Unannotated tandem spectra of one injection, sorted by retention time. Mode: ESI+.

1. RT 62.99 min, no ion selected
s, over 20%:
594.70,606.70,616.50,625.20,705.70,733.30,735.90,789.20,830.90,831.25,831.90,832.30,833.60,1035.20

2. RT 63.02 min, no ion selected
s, over 20%:
497.10,680.70,737.30,760.20,761.10,762.30,815.20,830.70,831.00,831.40,831.63,832.30,832.60,858.30

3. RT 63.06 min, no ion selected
s, over 20%:
639.20,689.50,691.60,705.30,763.00,779.80,787.00,830.80,830.97,831.20,832.00,832.90,839.50,1095.70

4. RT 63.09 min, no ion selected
s, over 20%:
520.50,562.50,582.80,732.60,760.50,760.80,762.00,787.00,830.00,830.30,830.80,831.40,927.30,1087.20

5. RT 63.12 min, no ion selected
s, over 20%:
695.70,706.90,760.87,788.60,815.40,816.90,830.20,830.73,831.10,831.30,832.90,856.80,858.40,858.85

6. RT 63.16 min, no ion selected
s, over 20%:
760.90,762.10,776.90,803.90,812.90,830.27,831.20,831.45,831.80,832.30,834.30,835.10,857.70,1088.10

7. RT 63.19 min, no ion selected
s, over 20%:
515.80,655.80,732.40,735.20,747.70,769.50,787.80,788.90,789.10,816.40,828.50,830.60,830.87,831.20

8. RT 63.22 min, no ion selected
s, over 20%:
656.40,718.40,758.40,759.30,761.30,803.20,830.50,831.10,831.40,831.70,832.00,832.35,949.30,1148.80

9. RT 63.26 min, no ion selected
s, over 20%:
433.10,688.30,719.80,734.70,769.50,775.20,813.10,816.50,820.10,830.60,831.00,831.23,831.73,832.00

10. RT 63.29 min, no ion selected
s, over 20%:
408.40,542.80,636.10,675.60,746.50,747.80,762.60,776.40,787.70,815.50,831.30,831.80,835.70,857.60

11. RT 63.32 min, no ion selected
s, over 20%:
680.80,696.90,722.50,731.50,751.10,751.80,752.80,761.20,767.30,780.90,803.00,817.80,831.27,923.60

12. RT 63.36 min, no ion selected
s, over 20%:
675.70,787.30,788.60,789.10,790.70,795.90,802.90,816.70,817.00,817.50,819.40,831.90,833.80,836.30

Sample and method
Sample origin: Mus musculus
MS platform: ABI Sciex 4000 QTrap
Sample: material: cultured mouse embryonic fibroblasts; method: reversed phase, PC detection; chromatography: Reversed phase; Aquity BEH C18 (150 × 1.0 mm, 1.7 μm)
Data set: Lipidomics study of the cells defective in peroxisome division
